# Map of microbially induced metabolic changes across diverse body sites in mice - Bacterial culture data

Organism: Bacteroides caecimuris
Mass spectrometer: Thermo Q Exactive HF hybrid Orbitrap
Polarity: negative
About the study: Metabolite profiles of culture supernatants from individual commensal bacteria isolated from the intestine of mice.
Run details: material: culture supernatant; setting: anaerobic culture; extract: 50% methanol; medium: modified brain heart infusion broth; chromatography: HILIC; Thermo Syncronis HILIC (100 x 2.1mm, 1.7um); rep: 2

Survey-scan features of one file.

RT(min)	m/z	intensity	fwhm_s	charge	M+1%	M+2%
6.78	336.095	2.5e4	4	-	-	-
6.78	164.909	1.6e4	16	-	-	-
6.78	482.296	1.5e4	4	-	-	-
6.78	310.776	1.3e4	14	-	-	-
6.78	394.007	1.3e4	9	-	-	-
6.79	222.867	6.3e4	15	-	-	-
6.79	334.790	5.5e4	14	-	-	-
6.79	394.745	3.5e4	10	-	-	-
6.79	84.009	3.0e4	14	-	-	-
6.79	412.716	2.7e4	14	-	-	-
6.79	452.704	2.7e4	12	-	-	-
6.79	633.323	2.1e4	10	-	-	-
6.79	456.698	1.8e4	9	-	-	-
6.79	366.178	1.5e4	6	-	-	-
6.79	387.069	1.5e4	11	-	-	-
6.79	472.671	1.5e4	8	-	-	-
6.80	280.825	1.2e5	10	-	-	-
6.80	201.123	7.8e4	9	1	12	-
6.80	285.097	3.6e4	12	-	-	-
6.80	348.812	2.8e4	9	-	-	-
6.80	282.822	2.7e4	9	-	-	-
6.80	454.701	2.5e4	9	-	-	-
6.80	404.774	2.5e4	9	-	-	-
6.80	412.806	2.2e4	8	-	-	-
6.80	468.677	2.1e4	13	-	-	-
6.80	392.748	2.0e4	13	-	-	-
6.80	420.748	1.8e4	9	-	-	-
6.80	176.888	1.6e4	9	-	-	-
6.80	364.786	1.6e4	8	-	-	-
6.80	406.771	1.6e4	8	-	-	-
6.80	402.777	1.5e4	9	-	-	-
6.80	462.732	1.5e4	7	-	-	-
6.80	489.269	1.4e4	6	-	-	-
6.81	162.912	1.2e5	15	-	-	-
6.81	315.035	8.4e4	5	-	-	-
6.81	417.216	6.6e4	6	-	-	-
6.81	337.017	5.1e4	5	-	-	-
6.81	388.062	4.4e4	13	-	-	-
6.81	453.192	3.4e4	4	-	-	-
6.81	330.202	3.3e4	6	-	-	-
6.81	292.924	2.3e4	4	-	-	-
6.81	306.828	1.9e4	8	-	-	-
6.81	372.993	1.7e4	4	-	-	-
6.81	394.975	1.6e4	6	-	-	-
6.81	422.745	1.5e4	10	-	-	-
6.81	339.014	1.4e4	4	-	-	-
6.81	235.108	1.4e4	6	-	-	-
6.81	478.706	1.4e4	6	-	-	-
6.82	325.064	2.2e4	10	-	-	-
6.84	128.877	8.7e4	11	-	-	-
6.84	257.956	8.1e4	4	-	-	-
6.84	290.854	5.7e4	9	-	-	-
6.84	112.963	4.1e4	4	-	-	-
6.84	414.803	2.9e4	8	-	-	-
6.84	119.946	2.2e4	15	-	-	-
6.84	279.058	2.2e4	9	-	-	-
6.84	94.907	2.1e4	6	-	-	-
6.85	304.831	6.3e4	10	-	-	-
6.85	346.815	5.5e4	8	-	-	-
6.85	344.818	4.0e4	9	-	-	-
6.85	372.818	3.0e4	9	-	-	-
6.85	190.042	2.7e4	4	-	-	-
6.85	370.821	2.6e4	8	-	-	-
6.85	317.032	2.5e4	6	-	-	-
6.85	351.076	2.5e4	3	-	-	-
6.85	430.776	2.1e4	8	-	-	-
6.85	358.841	2.1e4	8	-	-	-
6.85	441.186	1.8e4	4	-	-	-
6.85	396.972	1.3e4	4	-	-	-
6.85	74.962	1.3e4	9	-	-	-
6.86	265.987	1.1e5	8	-	-	-
6.86	188.045	9.1e4	5	-	-	-
6.86	364.197	6.7e4	3	-	-	-
6.86	356.844	6.1e4	9	-	-	-
6.86	354.847	5.9e4	10	-	-	-
6.86	310.149	3.5e4	2	-	-	-
6.86	267.984	3.3e4	9	-	-	-
6.86	92.911	3.3e4	7	-	-	-
6.86	438.808	2.1e4	7	-	-	-
6.86	293.149	2.1e4	7	-	-	-
6.86	440.805	2.0e4	9	-	-	-
6.86	472.761	1.7e4	6	-	-	-
6.86	418.219	1.6e4	5	-	-	-
6.86	451.215	1.6e4	7	-	-	-
6.86	347.046	1.6e4	8	-	-	-
6.86	318.119	1.4e4	3	-	-	-
6.86	148.979	1.4e4	14	-	-	-
6.86	416.800	1.4e4	8	-	-	-
6.87	225.060	1.1e5	12	1	9	-
6.87	283.162	1.0e5	3	-	-	-
6.87	146.982	4.2e4	10	-	-	-
6.87	61.988	3.5e4	8	-	-	-
6.87	170.079	2.5e4	4	-	-	-
6.87	482.790	1.4e4	8	-	-	-
6.87	490.821	1.4e4	6	-	-	-
6.88	312.863	7.8e4	10	-	-	-
6.88	155.009	6.3e4	4	-	-	-
6.88	111.020	5.9e4	5	-	-	-
6.88	424.831	2.9e4	7	-	-	-
6.88	102.937	2.6e4	8	-	-	-
6.88	179.055	1.8e4	18	-	-	-
6.88	212.967	1.4e4	3	-	-	-
6.89	364.876	9.9e4	7	-	-	-
6.89	314.860	4.9e4	9	-	-	-
6.89	459.226	3.4e4	13	1	22	-
6.89	382.847	2.9e4	8	-	-	-
6.89	448.837	2.9e4	8	-	-	-
6.89	286.176	2.6e4	10	-	-	-
6.89	422.834	2.6e4	8	-	-	-
6.89	390.059	1.7e4	14	-	-	-
6.89	586.239	1.7e4	10	1	40	-
6.89	492.819	1.7e4	6	-	-	-
6.89	105.957	1.4e4	17	-	-	-
6.89	368.870	1.4e4	6	-	-	-
6.89	396.824	1.3e4	5	-	-	-
6.90	366.873	6.3e4	7	-	-	-
6.90	432.863	5.3e4	7	-	-	-
6.90	380.850	4.6e4	10	-	-	-
6.90	434.860	3.4e4	7	-	-	-
6.90	300.883	2.5e4	8	-	-	-
6.90	338.865	2.0e4	6	-	-	-
6.90	92.920	1.8e4	16	-	-	-
6.90	506.795	1.3e4	6	-	-	-
6.91	254.904	1.1e5	11	-	-	-
6.91	329.110	4.0e4	20	1	19	-
6.91	526.853	3.7e4	8	-	-	-
6.91	316.873	3.4e4	8	-	-	-
6.91	256.901	3.2e4	11	-	-	-
6.91	392.876	3.1e4	7	-	-	-
6.91	500.850	3.1e4	5	-	-	-
6.91	450.834	2.4e4	7	-	-	-
6.91	516.824	2.4e4	5	-	-	-
6.91	460.863	2.3e4	7	-	-	-
6.91	502.847	2.1e4	5	-	-	-
6.91	518.821	1.8e4	5	-	-	-
6.91	568.837	1.7e4	5	-	-	-
6.91	353.084	1.4e4	11	-	-	-
6.92	390.879	8.6e4	7	-	-	-
6.92	113.008	6.7e4	3	-	-	-
6.92	458.866	6.2e4	7	-	-	-
6.92	510.879	5.4e4	7	-	-	-
6.92	324.888	4.5e4	8	-	-	-
6.92	157.870	4.4e4	4	-	-	-
6.92	180.066	3.0e4	6	-	-	-
6.92	384.860	2.4e4	9	-	-	-
6.92	512.876	2.0e4	6	-	-	-
6.92	459.994	1.9e4	5	-	-	-
6.92	112.975	1.9e4	3	-	-	-
6.92	456.049	1.7e4	9	-	-	-
6.92	392.006	1.7e4	7	-	-	-
6.92	406.852	1.7e4	7	-	-	-
6.92	229.155	1.7e4	8	-	-	-
6.93	112.963	1.2e5	6	-	-	-
6.93	442.892	1.1e5	7	1	7	29
6.93	228.142	4.4e4	23	-	-	-
6.93	214.048	2.1e4	7	-	-	-
6.93	474.839	1.9e4	6	-	-	-
6.93	397.097	1.9e4	8	-	-	-
6.93	419.137	1.9e4	6	-	-	-
6.93	664.255	1.8e4	6	-	-	-
6.93	324.019	1.4e4	10	-	-	-
6.93	528.850	1.3e4	8	-	-	-
6.93	130.059	1.3e4	7	-	-	-
6.93	527.981	1.3e4	5	-	-	-
6.94	402.035	8.2e4	5	1	11	-
6.94	361.105	5.3e4	7	-	-	-
6.94	328.113	5.0e4	5	1	16	-
6.94	470.022	4.9e4	5	-	-	-
6.94	262.139	2.1e4	8	-	-	-
6.94	594.840	2.0e4	7	-	-	-
6.94	418.009	2.0e4	6	-	-	-
6.94	485.996	1.8e4	7	-	-	-
6.94	350.022	1.7e4	5	-	-	-
6.94	151.996	1.6e4	24	-	-	-
6.94	351.150	1.6e4	5	-	-	-
6.94	350.095	1.6e4	5	-	-	-
6.94	274.021	1.6e4	7	-	-	-
6.94	368.032	1.5e4	18	-	-	-
6.94	154.995	1.3e4	18	-	-	-
6.95	334.048	1.0e5	6	1	11	-
6.95	596.268	5.9e4	6	1	28	-
6.95	216.134	5.9e4	7	-	-	-
6.95	344.003	5.4e4	7	1	12	13
6.95	411.990	4.4e4	6	-	-	-
6.95	479.978	3.4e4	6	-	-	-
6.95	538.009	3.0e4	5	-	-	-
6.95	578.866	2.9e4	7	-	-	-
6.95	400.086	2.2e4	30	-	-	-
6.95	605.997	2.1e4	5	-	-	-
6.95	431.100	2.1e4	9	-	-	-
6.95	129.975	2.0e4	23	-	-	-
6.95	254.161	1.6e4	5	-	-	-
6.95	553.983	1.6e4	6	-	-	-
6.95	429.092	1.6e4	5	-	-	-
6.95	621.970	1.3e4	5	-	-	-
6.95	499.087	1.3e4	6	-	-	-
6.97	295.126	1.0e5	18	-	-	-
6.97	130.957	5.5e4	34	-	-	-
6.97	552.856	3.2e4	6	-	-	-
6.97	159.869	3.1e4	6	-	-	-
6.97	224.998	1.9e4	21	-	-	-
6.97	547.965	1.7e4	7	-	-	-
6.98	196.946	9.8e4	20	-	-	-
6.98	394.889	9.6e4	22	1	7	-
6.98	536.882	8.6e4	9	1	13	-
6.98	348.894	4.8e4	15	-	-	-
6.98	416.881	4.3e4	14	-	-	-
6.98	484.868	4.2e4	11	-	-	-
6.98	363.113	3.7e4	13	1	16	-
6.98	420.072	3.2e4	28	-	-	-
6.98	280.907	2.8e4	18	-	-	-
6.98	672.856	2.1e4	7	-	-	-
6.98	656.882	1.9e4	5	-	-	-
6.98	620.843	1.4e4	11	-	-	-
6.99	588.895	6.0e4	9	1	14	-
6.99	604.869	4.0e4	10	-	-	-
6.99	259.981	3.6e4	4	-	-	-
6.99	327.968	3.2e4	5	-	-	-
6.99	462.876	2.7e4	20	-	-	-
6.99	488.059	2.6e4	24	-	-	-
6.99	534.065	2.4e4	21	-	-	-
6.99	395.955	1.9e4	4	-	-	-
6.99	181.965	1.3e4	5	-	-	-
7.00	113.007	1.0e5	5	-	-	-
7.00	112.993	2.4e4	15	-	-	-
7.00	182.976	2.3e4	12	-	-	-
7.00	346.061	2.1e4	7	-	-	-
7.00	113.989	1.9e4	21	-	-	-
7.00	299.918	1.8e4	30	-	-	-
7.00	260.915	1.4e4	29	-	-	-
7.00	296.129	1.4e4	15	-	-	-
7.00	602.052	1.3e4	16	-	-	-
7.01	84.990	9.5e4	42	-	-	-
7.01	344.217	2.5e4	12	-	-	-
7.01	292.985	2.4e4	16	-	-	-
7.01	112.975	1.5e4	7	-	-	-
7.02	329.027	6.6e4	5	1	12	38
7.02	293.051	3.8e4	5	-	-	-
7.02	558.991	3.4e4	5	1	17	-
7.02	611.004	2.8e4	5	-	-	-
7.02	397.014	2.8e4	4	-	-	-
7.02	465.001	1.9e4	5	-	-	-
7.02	694.965	1.6e4	4	-	-	-
7.02	345.001	1.5e4	4	-	-	-
7.02	552.973	1.5e4	3	-	-	-
7.03	423.017	9.5e4	5	1	18	7
7.03	278.074	8.3e4	7	-	-	-
7.03	543.017	6.8e4	5	1	19	-
7.03	261.040	6.1e4	4	1	14	28
7.03	491.004	5.7e4	5	1	19	-
7.03	429.152	4.8e4	4	1	31	-
7.03	349.011	4.2e4	5	1	13	-
7.03	497.140	3.8e4	4	1	28	-
7.03	225.063	3.0e4	5	-	-	-
7.03	416.998	2.8e4	5	-	-	-
7.03	565.127	2.1e4	4	-	-	-
7.03	309.024	2.0e4	4	-	-	-
7.03	150.055	1.9e4	21	-	-	-
7.03	116.050	1.8e4	3	-	-	-
7.03	484.985	1.7e4	5	-	-	-
7.03	678.992	1.7e4	4	-	-	-
7.03	556.174	1.4e4	5	-	-	-
7.03	249.087	1.3e4	4	-	-	-
7.03	277.014	1.3e4	5	-	-	-
7.04	488.187	2.3e4	5	-	-	-
7.04	626.978	1.8e4	5	-	-	-
7.04	530.863	1.7e4	10	-	-	-
7.05	129.962	1.5e4	32	-	-	-
7.06	376.186	5.5e4	7	1	19	-
7.06	159.869	3.8e4	7	-	-	-
7.06	112.977	1.5e4	13	-	-	-
7.06	444.173	1.5e4	7	-	-	-
7.08	410.863	2.4e4	25	-	-	-
7.10	569.255	1.5e4	10	1	31	-
7.11	356.138	2.8e4	5	-	-	-
7.11	260.056	2.1e4	8	-	-	-
7.11	273.988	1.8e4	5	-	-	-
7.11	372.212	1.4e4	5	-	-	-
7.12	232.004	1.1e5	6	1	7	6
7.12	293.973	1.1e5	6	1	9	7
7.12	401.196	9.8e4	4	1	17	-
7.12	367.978	7.2e4	5	-	-	-
7.12	466.077	6.5e4	29	-	-	-
7.12	487.979	5.9e4	5	1	11	-
7.12	361.960	5.3e4	6	-	-	-
7.12	299.991	4.7e4	6	-	-	-
7.12	435.965	4.2e4	5	-	-	-
7.12	387.062	4.1e4	4	-	-	-
7.12	206.001	3.4e4	6	-	-	-
7.12	555.966	3.2e4	5	-	-	-
7.12	503.953	3.0e4	5	-	-	-
7.12	429.947	2.9e4	6	-	-	-
7.12	357.213	2.5e4	6	-	-	-
7.12	455.049	2.3e4	4	-	-	-
7.12	523.036	2.0e4	3	-	-	-
7.12	100.040	2.0e4	5	-	-	-
7.12	288.122	1.8e4	5	-	-	-
7.12	341.975	1.7e4	5	-	-	-
7.12	623.953	1.7e4	5	-	-	-
7.12	571.940	1.5e4	5	-	-	-
7.12	149.042	1.5e4	6	-	-	-
7.12	354.129	1.4e4	9	-	-	-
7.12	207.998	1.4e4	5	-	-	-
7.13	113.007	9.2e4	5	-	-	-
7.13	299.113	6.7e4	4	1	17	16
7.13	112.963	5.2e4	3	-	-	-
7.13	397.018	2.9e4	5	-	-	-
7.13	345.119	2.0e4	3	-	-	-
7.13	497.934	2.0e4	6	-	-	-
7.13	191.928	1.8e4	40	-	-	-
7.13	112.993	1.7e4	6	-	-	-
7.13	188.035	1.3e4	8	-	-	-
7.14	191.931	2.7e4	41	-	-	-
7.15	331.106	9.3e4	16	-	-	-
7.17	249.807	3.5e4	5	-	-	-
7.17	482.051	1.7e4	30	-	-	-
7.18	112.963	8.6e4	10	-	-	-
7.18	352.085	3.0e4	36	-	-	-
7.18	239.103	2.5e4	4	-	-	-
7.19	192.928	3.6e4	19	-	-	-
7.19	342.875	2.2e4	28	-	-	-
7.19	364.186	1.2e4	10	-	-	-
7.23	247.808	1.1e5	12	-	-	-
7.23	318.736	1.9e4	15	-	-	-
7.23	112.977	1.3e4	10	-	-	-
7.24	113.008	4.6e4	2	-	-	-
7.24	305.035	1.7e4	7	-	-	-
7.24	286.103	1.3e4	6	-	-	-
7.25	351.040	5.3e4	7	1	11	-
7.25	185.056	2.2e4	7	-	-	-
7.25	419.028	2.0e4	7	-	-	-
7.25	299.027	1.5e4	7	-	-	-
7.26	192.928	4.1e4	4	-	-	-
7.26	402.116	3.2e4	4	-	-	-
7.27	345.105	1.0e5	7	1	14	-
7.27	113.007	7.0e4	11	-	-	-
7.27	316.186	2.6e4	7	-	-	-
7.27	226.799	2.4e4	12	-	-	-
7.29	224.802	1.1e5	14	-	-	-
7.29	102.948	1.0e5	40	-	-	-
7.29	188.932	4.9e4	41	-	-	-
7.29	249.807	4.4e4	10	-	-	-
7.29	316.737	4.0e4	22	-	-	-
7.29	413.092	2.3e4	7	1	21	-
7.29	399.090	1.4e4	30	-	-	-
7.29	323.123	1.4e4	10	-	-	-
7.29	228.797	1.3e4	14	-	-	-
7.30	112.963	4.3e4	5	-	-	-
7.30	521.184	4.1e4	6	1	22	-
7.30	226.801	3.5e4	14	-	-	-
7.30	414.064	2.6e4	47	1	15	-
7.30	265.043	1.4e4	6	-	-	-
7.31	159.869	7.0e4	12	-	-	-
7.31	331.103	6.1e4	5	-	-	-
7.31	311.048	5.1e4	5	1	12	-
7.31	333.030	2.8e4	6	-	-	-
7.32	358.197	4.3e4	6	1	18	-
7.32	144.943	3.2e4	39	-	-	-
7.32	136.862	3.1e4	14	-	-	-
7.33	132.867	1.2e5	24	-	-	-
7.33	286.176	5.7e4	8	1	11	-
7.33	134.865	4.8e4	14	-	-	-
7.33	372.212	2.5e4	6	1	28	-
7.33	282.019	1.7e4	7	-	-	-
7.33	240.098	1.4e4	4	-	-	-
7.35	59.013	2.2e4	10	-	-	-
7.36	214.032	1.1e5	7	1	6	-
7.36	112.963	5.0e4	8	-	-	-
7.36	121.913	2.1e4	24	-	-	-
7.37	331.105	1.3e5	7	-	-	-
7.37	333.074	3.8e4	4	-	-	-
7.37	146.045	3.5e4	9	-	-	-
7.37	397.975	1.4e4	7	-	-	-
7.38	231.134	1.0e5	7	1	10	-
7.38	331.103	6.0e4	3	-	-	-
7.38	252.045	4.9e4	4	-	-	-
7.38	146.082	4.2e4	5	-	-	-
7.38	329.988	3.2e4	6	-	-	-
7.38	320.032	3.0e4	4	-	-	-
7.38	299.121	1.5e4	7	-	-	-
7.38	391.106	1.4e4	3	-	-	-
7.40	255.131	1.1e5	5	1	12	-
7.40	235.108	3.8e4	4	1	14	-
7.40	228.084	2.3e4	9	-	-	-
7.40	140.985	1.8e4	20	-	-	-
7.40	260.005	1.4e4	7	-	-	-
7.40	323.118	1.4e4	4	-	-	-
7.40	257.161	1.3e4	5	-	-	-
7.41	332.014	9.2e4	5	1	11	7
7.41	325.995	7.6e4	5	1	10	8
7.41	384.027	7.5e4	5	1	10	-
7.41	465.171	7.2e4	4	1	18	-
7.41	238.024	3.9e4	4	-	-	-
7.41	113.008	3.7e4	13	-	-	-
7.41	508.311	3.4e4	8	-	-	-
7.41	455.100	3.3e4	16	1	19	-
7.41	270.035	3.2e4	5	-	-	-
7.41	202.048	3.1e4	4	-	-	-
7.41	451.108	2.7e4	4	-	-	-
7.41	400.001	2.7e4	6	-	-	-
